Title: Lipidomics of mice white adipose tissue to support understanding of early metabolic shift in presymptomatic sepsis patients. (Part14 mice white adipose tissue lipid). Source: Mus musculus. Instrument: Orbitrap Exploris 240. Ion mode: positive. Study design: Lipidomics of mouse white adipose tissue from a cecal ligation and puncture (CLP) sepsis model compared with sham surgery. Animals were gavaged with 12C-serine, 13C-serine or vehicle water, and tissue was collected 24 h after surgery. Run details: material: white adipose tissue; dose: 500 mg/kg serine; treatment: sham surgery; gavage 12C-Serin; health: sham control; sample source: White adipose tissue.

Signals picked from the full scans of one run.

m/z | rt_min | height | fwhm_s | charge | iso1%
688.161 | 3.11 | 3.9e5 | 5 | 1 | 50
671.135 | 3.11 | 2.8e5 | 4 | 1 | 62
637.468 | 3.12 | 2.5e5 | 5 | 2 | 70
582.208 | 3.12 | 1.5e5 | 5 | - | -
764.159 | 3.14 | 3.7e5 | 3 | - | -
765.160 | 3.14 | 3.1e5 | 3 | 1 | 76
615.455 | 3.14 | 2.0e5 | 5 | 2 | 82
760.463 | 3.14 | 1.9e5 | 42 | 1 | 44
401.341 | 3.16 | 4.9e5 | 3 | 1 | 31
653.535 | 3.16 | 4.6e5 | 3 | - | -
788.543 | 3.16 | 4.3e5 | 8 | 1 | 46
675.517 | 3.16 | 4.1e5 | 3 | - | -
331.248 | 3.16 | 3.3e5 | 7 | - | -
284.295 | 3.16 | 2.7e5 | 4 | - | -
527.220 | 3.16 | 2.2e5 | 6 | - | -
429.279 | 3.16 | 2.1e5 | 7 | - | -
502.410 | 3.17 | 7.4e5 | 5 | 1 | 25
507.365 | 3.17 | 6.6e5 | 5 | 1 | 37
745.490 | 3.17 | 5.2e5 | 3 | 1 | 42
790.558 | 3.17 | 3.9e5 | 6 | - | -
816.575 | 3.17 | 3.9e5 | 7 | - | -
832.569 | 3.17 | 2.8e5 | 6 | 1 | 49
761.651 | 3.17 | 2.6e5 | 5 | - | -
370.368 | 3.17 | 2.5e5 | 5 | - | -
654.332 | 3.17 | 2.5e5 | 7 | 1 | 50
805.566 | 3.17 | 2.3e5 | 3 | - | -
806.556 | 3.17 | 2.2e5 | 5 | 1 | 55
869.563 | 3.17 | 2.1e5 | 4 | 1 | 45
848.516 | 3.17 | 2.0e5 | 30 | 1 | 79
517.344 | 3.17 | 1.9e5 | 3 | - | -
584.473 | 3.17 | 1.7e5 | 31 | - | -
298.311 | 3.17 | 1.7e5 | 3 | - | -
672.411 | 3.17 | 1.6e5 | 21 | 1 | 45
818.566 | 3.18 | 1.9e6 | 3 | 1 | 57
397.272 | 3.18 | 1.5e6 | 3 | 1 | 24
1121.865 | 3.18 | 1.5e6 | 3 | 1 | 59
741.583 | 3.18 | 1.3e6 | 4 | 1 | 50
741.093 | 3.18 | 1.2e6 | 3 | - | -
785.599 | 3.18 | 8.6e5 | 4 | 1 | 68
1037.828 | 3.18 | 7.1e5 | 3 | 1 | 63
768.577 | 3.18 | 6.9e5 | 5 | - | -
984.210 | 3.18 | 6.7e5 | 3 | - | -
853.539 | 3.18 | 6.3e5 | 5 | 1 | 48
763.053 | 3.18 | 5.3e5 | 3 | - | -
460.259 | 3.18 | 3.8e5 | 3 | - | -
549.454 | 3.18 | 3.8e5 | 3 | 2 | 68
376.342 | 3.18 | 3.7e5 | 5 | - | -
923.738 | 3.18 | 3.7e5 | 3 | - | -
785.549 | 3.18 | 3.7e5 | 5 | 1 | 56
765.608 | 3.18 | 3.3e5 | 5 | 1 | 59
503.328 | 3.18 | 3.1e5 | 3 | - | -
1120.868 | 3.18 | 2.9e5 | 3 | - | -
983.710 | 3.18 | 2.7e5 | 3 | - | -
806.510 | 3.18 | 2.6e5 | 3 | - | -
725.610 | 3.18 | 2.3e5 | 5 | 1 | 50
1127.882 | 3.18 | 2.0e5 | 4 | 1 | 56
459.239 | 3.18 | 2.0e5 | 4 | - | -
718.501 | 3.18 | 2.0e5 | 7 | 1 | 66
755.570 | 3.18 | 2.0e5 | 2 | - | -
1150.860 | 3.18 | 1.9e5 | 3 | - | -
1106.892 | 3.18 | 1.7e5 | 3 | - | -
543.192 | 3.18 | 1.7e5 | 7 | - | -
707.604 | 3.18 | 1.7e5 | 5 | 1 | 61
1006.720 | 3.18 | 1.6e5 | 12 | - | -
890.465 | 3.18 | 1.6e5 | 4 | - | -
484.294 | 3.18 | 1.6e5 | 4 | - | -
1167.785 | 3.18 | 1.5e5 | 4 | - | -
1052.792 | 3.18 | 1.5e5 | 3 | 1 | 81
762.569 | 3.19 | 9.6e5 | 5 | - | -
427.290 | 3.19 | 6.4e5 | 5 | 1 | 31
854.488 | 3.19 | 3.6e5 | 5 | 1 | 63
1090.739 | 3.19 | 3.1e5 | 5 | 1 | 87
679.519 | 3.19 | 2.8e5 | 5 | 1 | 49
825.534 | 3.19 | 2.5e5 | 3 | - | -
1074.772 | 3.19 | 2.4e5 | 4 | 1 | 95
461.241 | 3.19 | 1.8e5 | 4 | - | -
875.520 | 3.19 | 1.7e5 | 5 | 1 | 80
663.541 | 3.19 | 1.6e5 | 3 | - | -
694.483 | 3.20 | 8.6e5 | 5 | 1 | 47
690.140 | 3.20 | 7.5e5 | 5 | 1 | 63
371.240 | 3.20 | 7.3e5 | 7 | 1 | 25
760.647 | 3.20 | 5.3e5 | 5 | - | -
453.254 | 3.20 | 4.9e5 | 7 | 1 | 21
396.232 | 3.20 | 3.4e5 | 7 | 1 | 32
768.651 | 3.20 | 3.3e5 | 5 | - | -
665.529 | 3.20 | 2.5e5 | 5 | 1 | 51
380.209 | 3.20 | 1.7e5 | 3 | - | -
792.516 | 3.20 | 1.6e5 | 5 | - | -
511.256 | 3.21 | 7.7e5 | 7 | 1 | 27
814.560 | 3.21 | 5.4e5 | 4 | 1 | 51
571.397 | 3.21 | 4.2e5 | 7 | 1 | 47
817.578 | 3.21 | 2.0e5 | 6 | - | -
828.494 | 3.21 | 1.8e5 | 5 | - | -
781.580 | 3.21 | 1.8e5 | 11 | - | -
467.373 | 3.21 | 1.6e5 | 6 | - | -
779.442 | 3.21 | 1.6e5 | 5 | - | -
587.368 | 3.21 | 1.6e5 | 18 | - | -
465.250 | 3.21 | 1.5e5 | 7 | - | -
593.442 | 3.21 | 1.5e5 | 11 | 2 | 77
528.427 | 3.22 | 7.5e5 | 5 | 1 | 33
533.381 | 3.22 | 7.1e5 | 7 | 1 | 49
566.442 | 3.22 | 5.0e5 | 7 | 1 | 44
423.326 | 3.22 | 4.5e5 | 3 | - | -
597.116 | 3.22 | 3.3e5 | 3 | - | -
336.326 | 3.22 | 3.0e5 | 3 | - | -
210.110 | 3.22 | 2.6e5 | 7 | - | -
614.484 | 3.22 | 1.8e5 | 41 | - | -
501.226 | 3.22 | 1.7e5 | 7 | - | -
798.699 | 3.23 | 1.2e6 | 4 | 1 | 46
770.668 | 3.23 | 9.9e5 | 4 | - | -
594.158 | 3.23 | 6.6e5 | 4 | 1 | 58
300.145 | 3.23 | 3.8e5 | 21 | - | -
797.703 | 3.23 | 3.4e5 | 3 | - | -
783.661 | 3.23 | 2.8e5 | 3 | - | -
769.667 | 3.23 | 2.4e5 | 5 | - | -
579.105 | 3.23 | 2.1e5 | 9 | 1 | 57
239.149 | 3.23 | 2.1e5 | 41 | - | -
424.363 | 3.23 | 2.1e5 | 41 | - | -
642.174 | 3.23 | 2.0e5 | 3 | - | -
396.332 | 3.23 | 1.8e5 | 14 | - | -
484.384 | 3.23 | 1.7e5 | 43 | - | -
432.280 | 3.23 | 1.6e5 | 32 | - | -
593.158 | 3.24 | 9.5e5 | 5 | - | -
564.251 | 3.24 | 5.0e5 | 3 | 1 | 40
359.029 | 3.24 | 2.7e5 | 5 | - | -
571.429 | 3.24 | 2.2e5 | 5 | - | -
549.355 | 3.24 | 1.8e5 | 5 | - | -
572.436 | 3.24 | 1.7e5 | 19 | - | -
658.203 | 3.25 | 1.7e6 | 3 | 1 | 65
630.173 | 3.25 | 1.5e6 | 3 | - | -
631.172 | 3.25 | 1.1e6 | 3 | - | -
449.115 | 3.25 | 9.7e5 | 3 | 1 | 17
505.178 | 3.25 | 9.4e5 | 4 | 1 | 41
635.129 | 3.25 | 9.2e5 | 3 | 1 | 45
632.169 | 3.25 | 8.6e5 | 3 | 1 | 36
686.236 | 3.25 | 6.1e5 | 3 | 1 | 49
595.134 | 3.25 | 4.1e5 | 3 | - | -
651.102 | 3.25 | 3.4e5 | 3 | 1 | 59
556.459 | 3.25 | 2.1e5 | 3 | - | -
665.498 | 3.25 | 1.8e5 | 5 | - | -
327.201 | 3.25 | 1.6e5 | 18 | - | -
701.862 | 3.25 | 1.6e5 | 5 | - | -
470.368 | 3.25 | 1.5e5 | 38 | - | -
672.219 | 3.26 | 6.8e5 | 3 | 1 | 63
523.096 | 3.26 | 2.9e5 | 3 | - | -
274.274 | 3.26 | 2.1e5 | 31 | - | -
839.625 | 3.26 | 1.5e5 | 5 | - | -
582.207 | 3.28 | 1.5e6 | 4 | 1 | 52
391.285 | 3.28 | 4.9e5 | 3 | - | -
537.148 | 3.28 | 4.6e5 | 5 | 1 | 44
549.416 | 3.28 | 3.1e5 | 4 | 2 | 45
438.379 | 3.28 | 2.7e5 | 43 | - | -
512.416 | 3.28 | 2.5e5 | 43 | - | -
413.266 | 3.28 | 2.3e5 | 5 | - | -
976.533 | 3.28 | 1.6e5 | 4 | - | -
447.099 | 3.29 | 1.2e6 | 4 | 1 | 43
575.105 | 3.29 | 6.7e5 | 4 | 1 | 47
559.132 | 3.29 | 6.7e5 | 4 | 1 | 43
596.223 | 3.29 | 6.0e5 | 4 | 1 | 59
360.363 | 3.29 | 4.9e5 | 45 | - | -
415.037 | 3.29 | 3.8e5 | 5 | 1 | 34
464.374 | 3.29 | 2.7e5 | 5 | 1 | 48
512.448 | 3.29 | 2.4e5 | 5 | - | -
436.343 | 3.29 | 2.1e5 | 4 | - | -
242.121 | 3.29 | 1.7e5 | 43 | - | -
520.333 | 3.29 | 1.6e5 | 13 | - | -
503.108 | 3.30 | 1.4e6 | 4 | 1 | 51
524.130 | 3.30 | 8.8e5 | 4 | 1 | 52
778.211 | 3.30 | 7.5e5 | 3 | 1 | 75
507.103 | 3.30 | 6.0e5 | 3 | - | -
508.103 | 3.30 | 3.4e5 | 3 | - | -
526.431 | 3.30 | 3.1e5 | 43 | - | -
527.403 | 3.30 | 2.5e5 | 3 | 2 | 33
431.068 | 3.30 | 2.4e5 | 5 | 1 | 46
496.421 | 3.30 | 2.4e5 | 42 | - | -
650.124 | 3.30 | 1.9e5 | 6 | - | -
509.101 | 3.30 | 1.9e5 | 4 | - | -
540.447 | 3.30 | 1.6e5 | 36 | - | -
656.226 | 3.31 | 1.4e6 | 3 | 1 | 52
611.168 | 3.31 | 1.1e6 | 4 | 1 | 54
521.117 | 3.31 | 1.1e6 | 3 | 1 | 49
568.192 | 3.31 | 7.7e5 | 3 | 1 | 45
649.124 | 3.31 | 2.3e5 | 5 | - | -
684.257 | 3.31 | 2.1e5 | 9 | - | -
688.161 | 3.32 | 2.9e5 | 5 | - | -
632.194 | 3.32 | 2.8e5 | 4 | 1 | 22
633.150 | 3.32 | 2.5e5 | 5 | 1 | 60
685.259 | 3.32 | 1.7e5 | 4 | - | -
672.243 | 3.32 | 1.6e5 | 5 | 1 | 43
214.918 | 3.33 | 1.8e5 | 30 | - | -
444.405 | 3.35 | 1.7e6 | 3 | 1 | 27
259.190 | 3.35 | 1.4e6 | 3 | 1 | 17
409.272 | 3.35 | 7.4e5 | 3 | 1 | 23
430.389 | 3.35 | 7.0e5 | 4 | 1 | 23
241.180 | 3.35 | 3.1e5 | 3 | - | -
263.237 | 3.35 | 2.4e5 | 3 | 1 | 20
840.162 | 3.35 | 2.4e5 | 3 | 1 | 83
295.263 | 3.35 | 2.3e5 | 4 | - | -
388.342 | 3.35 | 2.2e5 | 3 | - | -
416.374 | 3.36 | 9.5e5 | 5 | 1 | 28
593.158 | 3.36 | 6.9e5 | 4 | 1 | 53
690.138 | 3.37 | 1.6e5 | 3 | 1 | 58
588.447 | 3.38 | 3.1e5 | 3 | 1 | 35
593.403 | 3.38 | 1.7e5 | 3 | 1 | 33
452.446 | 3.41 | 4.8e5 | 4 | 1 | 30
778.211 | 3.42 | 3.8e5 | 5 | 1 | 77
815.529 | 3.42 | 1.6e5 | 3 | - | -
340.285 | 3.44 | 3.7e5 | 3 | 2 | 36
679.562 | 3.44 | 2.4e5 | 4 | 1 | 37
297.082 | 3.45 | 1.4e6 | 4 | - | -
355.070 | 3.45 | 1.0e6 | 4 | 1 | 28
461.151 | 3.45 | 4.0e5 | 3 | 1 | 40
298.082 | 3.45 | 3.0e5 | 3 | - | -
499.107 | 3.45 | 2.3e5 | 3 | 1 | 45
281.051 | 3.45 | 2.2e5 | 5 | - | -
299.078 | 3.45 | 2.1e5 | 3 | - | -
221.084 | 3.45 | 1.8e5 | 3 | - | -
656.226 | 3.46 | 1.5e6 | 3 | 1 | 64
431.068 | 3.46 | 1.1e6 | 3 | 1 | 39
299.062 | 3.46 | 7.3e5 | 5 | - | -
429.089 | 3.46 | 4.4e5 | 3 | 1 | 34
633.147 | 3.46 | 3.0e5 | 3 | 1 | 64
506.209 | 3.46 | 2.8e5 | 3 | 1 | 37
759.566 | 3.46 | 2.5e5 | 5 | 1 | 60
650.125 | 3.46 | 2.5e5 | 3 | - | -
613.169 | 3.46 | 2.3e5 | 4 | - | -
447.099 | 3.46 | 2.0e5 | 3 | 1 | 39
482.173 | 3.46 | 1.9e5 | 3 | - | -
593.158 | 3.47 | 1.3e6 | 4 | 1 | 58
521.118 | 3.47 | 1.1e6 | 4 | - | -
522.118 | 3.47 | 6.4e5 | 3 | 1 | 43
670.242 | 3.47 | 5.4e5 | 5 | 1 | 62
611.167 | 3.47 | 4.8e5 | 3 | - | -
684.257 | 3.47 | 3.9e5 | 4 | 1 | 64
649.124 | 3.47 | 3.6e5 | 4 | - | -
612.167 | 3.47 | 3.3e5 | 4 | - | -
503.108 | 3.47 | 2.1e5 | 4 | 1 | 49
361.366 | 3.47 | 1.8e5 | 39 | - | -
658.203 | 3.48 | 1.9e6 | 5 | 1 | 58
595.135 | 3.48 | 1.4e6 | 4 | 1 | 59
672.218 | 3.48 | 8.8e5 | 4 | 1 | 65
635.128 | 3.48 | 8.1e5 | 4 | 1 | 51
651.101 | 3.48 | 6.7e5 | 4 | 1 | 57
686.233 | 3.48 | 3.1e5 | 3 | 1 | 59
523.095 | 3.48 | 3.0e5 | 3 | 1 | 50
875.295 | 3.48 | 2.7e5 | 4 | 1 | 79
894.221 | 3.48 | 1.8e5 | 4 | 1 | 66
884.191 | 3.48 | 1.7e5 | 4 | 1 | 58
658.511 | 3.48 | 1.5e5 | 31 | - | -
640.231 | 3.48 | 1.5e5 | 3 | 1 | 43
694.400 | 3.49 | 2.1e5 | 4 | 1 | 37
512.467 | 3.52 | 3.8e5 | 4 | 1 | 35
282.905 | 3.54 | 1.9e5 | 28 | - | -
690.140 | 3.55 | 3.2e5 | 3 | 1 | 64
288.922 | 3.57 | 1.9e5 | 30 | - | -
473.318 | 3.58 | 9.1e5 | 4 | 1 | 32
584.451 | 3.58 | 4.2e5 | 3 | - | -
518.375 | 3.58 | 3.4e5 | 4 | 1 | 41
299.062 | 3.59 | 1.6e6 | 4 | 1 | 17
580.192 | 3.59 | 1.0e6 | 3 | 1 | 47
223.064 | 3.59 | 9.6e5 | 5 | - | -
559.074 | 3.59 | 5.3e5 | 3 | 1 | 46
503.107 | 3.59 | 5.2e5 | 4 | 1 | 51
532.391 | 3.59 | 1.8e5 | 3 | - | -
543.100 | 3.59 | 1.7e5 | 3 | - | -
782.084 | 3.59 | 1.7e5 | 4 | - | -
202.078 | 3.61 | 1.3e6 | 5 | 1 | 11
297.082 | 3.61 | 6.4e5 | 6 | 1 | 25
281.052 | 3.61 | 4.0e5 | 5 | - | -
225.043 | 3.61 | 3.1e5 | 3 | - | -
203.086 | 3.61 | 2.7e5 | 4 | - | -
759.233 | 3.61 | 2.4e5 | 3 | - | -
740.556 | 3.61 | 1.7e5 | 5 | - | -
701.193 | 3.62 | 1.8e5 | 16 | - | -
720.875 | 3.62 | 1.7e5 | 8 | - | -
228.105 | 3.63 | 1.8e5 | 22 | - | -
355.070 | 3.64 | 9.2e5 | 4 | 1 | 26
478.178 | 3.64 | 8.2e5 | 4 | 1 | 37
499.107 | 3.64 | 2.1e5 | 3 | 1 | 40
688.162 | 3.66 | 2.4e5 | 5 | 1 | 69
562.402 | 3.69 | 5.4e5 | 3 | 1 | 36
489.313 | 3.69 | 2.2e5 | 5 | 1 | 31
518.376 | 3.72 | 1.7e6 | 3 | - | -
497.258 | 3.72 | 3.4e5 | 3 | - | -
403.240 | 3.72 | 1.8e5 | 3 | - | -
561.426 | 3.72 | 1.6e5 | 3 | - | -
481.284 | 3.73 | 8.8e5 | 3 | 1 | 29
546.407 | 3.73 | 4.5e5 | 3 | 1 | 31
227.022 | 3.76 | 1.3e6 | 6 | - | -
729.224 | 3.77 | 1.9e6 | 5 | - | -
743.240 | 3.77 | 1.7e6 | 5 | - | -
746.223 | 3.77 | 1.7e6 | 4 | - | -
227.448 | 3.77 | 1.7e6 | 4 | - | -
519.139 | 3.77 | 1.2e6 | 5 | - | -
316.093 | 3.78 | 1.5e6 | 5 | - | -
520.139 | 3.78 | 1.1e6 | 4 | - | -
224.063 | 3.79 | 1.2e6 | 6 | - | -
521.117 | 3.80 | 1.1e6 | 5 | - | -
656.226 | 3.82 | 1.4e6 | 3 | 1 | 59
368.425 | 3.82 | 4.0e5 | 56 | - | -
554.176 | 3.83 | 3.0e5 | 34 | - | -
526.432 | 3.83 | 2.8e5 | 13 | - | -
772.548 | 3.85 | 3.9e5 | 3 | - | -
739.887 | 3.85 | 2.0e5 | 5 | - | -
804.489 | 3.85 | 1.9e5 | 19 | - | -
239.149 | 3.85 | 1.8e5 | 54 | - | -
720.540 | 3.85 | 1.6e5 | 4 | - | -
344.228 | 3.85 | 1.5e5 | 54 | - | -
496.421 | 3.85 | 1.5e5 | 51 | - | -
790.558 | 3.86 | 4.5e5 | 4 | 1 | 53
389.397 | 3.86 | 3.8e5 | 24 | - | -
572.422 | 3.87 | 1.1e6 | 6 | 1 | 42
499.334 | 3.87 | 4.4e5 | 5 | - | -
800.580 | 3.87 | 1.9e5 | 5 | 1 | 53
818.588 | 3.88 | 1.8e5 | 15 | - | -
354.409 | 3.89 | 1.2e6 | 5 | 1 | 26
502.498 | 3.89 | 1.8e5 | 4 | 1 | 36
669.156 | 3.90 | 2.3e5 | 4 | - | -
671.153 | 3.90 | 1.8e5 | 3 | - | -
816.574 | 3.92 | 3.1e5 | 11 | 1 | 56
798.560 | 3.93 | 1.6e5 | 7 | 1 | 58
774.564 | 3.94 | 2.1e5 | 5 | - | -
560.423 | 3.96 | 2.1e5 | 5 | 1 | 43
675.676 | 3.97 | 9.5e5 | 3 | 1 | 48
360.324 | 3.97 | 3.9e5 | 4 | 1 | 28
744.224 | 3.98 | 2.7e5 | 5 | 1 | 68
716.193 | 3.98 | 1.6e5 | 5 | 1 | 59
432.300 | 4.01 | 1.8e6 | 5 | 1 | 29
448.274 | 4.01 | 5.0e5 | 5 | 1 | 30
483.407 | 4.01 | 4.9e5 | 4 | 1 | 30
472.240 | 4.01 | 2.2e5 | 3 | - | -
409.310 | 4.02 | 1.4e6 | 5 | - | -
468.371 | 4.03 | 3.2e5 | 5 | - | -
822.147 | 4.05 | 7.4e5 | 5 | 1 | 68
593.158 | 4.05 | 3.3e5 | 5 | - | -
800.580 | 4.05 | 2.0e5 | 6 | 1 | 49
836.254 | 4.05 | 1.7e5 | 3 | 1 | 69
669.155 | 4.07 | 1.2e6 | 5 | 1 | 66
732.222 | 4.07 | 9.0e5 | 5 | 1 | 70
760.254 | 4.07 | 8.7e5 | 5 | 1 | 75
586.438 | 4.07 | 7.9e5 | 5 | 1 | 42
706.193 | 4.07 | 7.2e5 | 4 | 1 | 43
513.349 | 4.07 | 5.6e5 | 4 | 1 | 37
746.238 | 4.07 | 4.7e5 | 5 | 1 | 71
371.240 | 4.07 | 2.9e5 | 4 | - | -
439.275 | 4.07 | 2.3e5 | 5 | 1 | 23
725.121 | 4.07 | 2.1e5 | 5 | 1 | 71
236.168 | 4.07 | 1.7e5 | 6 | - | -
258.098 | 4.07 | 1.5e5 | 53 | - | -
709.147 | 4.08 | 4.6e5 | 5 | 1 | 65
772.549 | 4.08 | 2.8e5 | 5 | 1 | 40
214.918 | 4.08 | 2.1e5 | 51 | - | -
538.182 | 4.11 | 4.4e5 | 5 | 1 | 50
398.399 | 4.11 | 3.1e5 | 5 | 1 | 29
852.230 | 4.12 | 6.4e5 | 5 | 1 | 72
419.316 | 4.13 | 1.9e5 | 15 | - | -
595.137 | 4.14 | 1.3e6 | 4 | 1 | 60
706.211 | 4.14 | 6.8e5 | 5 | 1 | 41
505.086 | 4.14 | 5.1e5 | 5 | 1 | 43
707.168 | 4.14 | 4.3e5 | 3 | 1 | 68
723.143 | 4.14 | 3.5e5 | 5 | 1 | 68
685.186 | 4.14 | 3.2e5 | 5 | - | -
577.126 | 4.14 | 2.5e5 | 5 | 1 | 53
686.185 | 4.14 | 2.3e5 | 4 | - | -
489.055 | 4.14 | 2.2e5 | 3 | - | -
687.186 | 4.14 | 1.9e5 | 5 | - | -
746.260 | 4.14 | 1.7e5 | 5 | - | -
730.245 | 4.15 | 9.9e5 | 5 | 1 | 68
758.275 | 4.15 | 3.8e5 | 5 | 1 | 69
297.279 | 4.15 | 3.4e5 | 3 | - | -
763.182 | 4.15 | 2.0e5 | 13 | - | -
471.299 | 4.15 | 1.7e5 | 4 | - | -
312.326 | 4.16 | 8.6e5 | 5 | 1 | 23
616.463 | 4.16 | 2.1e5 | 9 | - | -
1006.767 | 4.18 | 1.5e6 | 4 | 1 | 61
299.062 | 4.18 | 7.5e5 | 5 | 1 | 14
336.260 | 4.18 | 7.4e5 | 3 | 3 | 42
503.107 | 4.18 | 7.3e5 | 5 | - | -
623.235 | 4.18 | 2.2e5 | 3 | - | -
209.102 | 4.18 | 2.0e5 | 5 | - | -
438.379 | 4.18 | 1.9e5 | 54 | - | -
658.224 | 4.18 | 1.9e5 | 6 | - | -
628.249 | 4.18 | 1.9e5 | 4 | - | -
615.455 | 4.18 | 1.6e5 | 5 | - | -
652.285 | 4.18 | 1.6e5 | 5 | - | -
601.180 | 4.18 | 1.6e5 | 3 | - | -
760.463 | 4.18 | 1.5e5 | 53 | 1 | 53
536.165 | 4.18 | 1.5e5 | 6 | - | -
396.332 | 4.18 | 1.5e5 | 26 | - | -
202.078 | 4.19 | 1.5e6 | 5 | - | -
638.271 | 4.19 | 7.4e5 | 4 | 1 | 52
504.108 | 4.19 | 4.3e5 | 4 | - | -
203.086 | 4.19 | 4.1e5 | 3 | - | -
617.153 | 4.19 | 4.0e5 | 4 | - | -
618.154 | 4.19 | 2.8e5 | 5 | 1 | 43
505.106 | 4.19 | 2.5e5 | 4 | - | -
222.113 | 4.19 | 1.9e5 | 54 | - | -
797.929 | 4.19 | 1.6e5 | 26 | 3 | 120
594.159 | 4.20 | 1.9e5 | 7 | - | -
476.306 | 4.20 | 1.6e5 | 24 | - | -
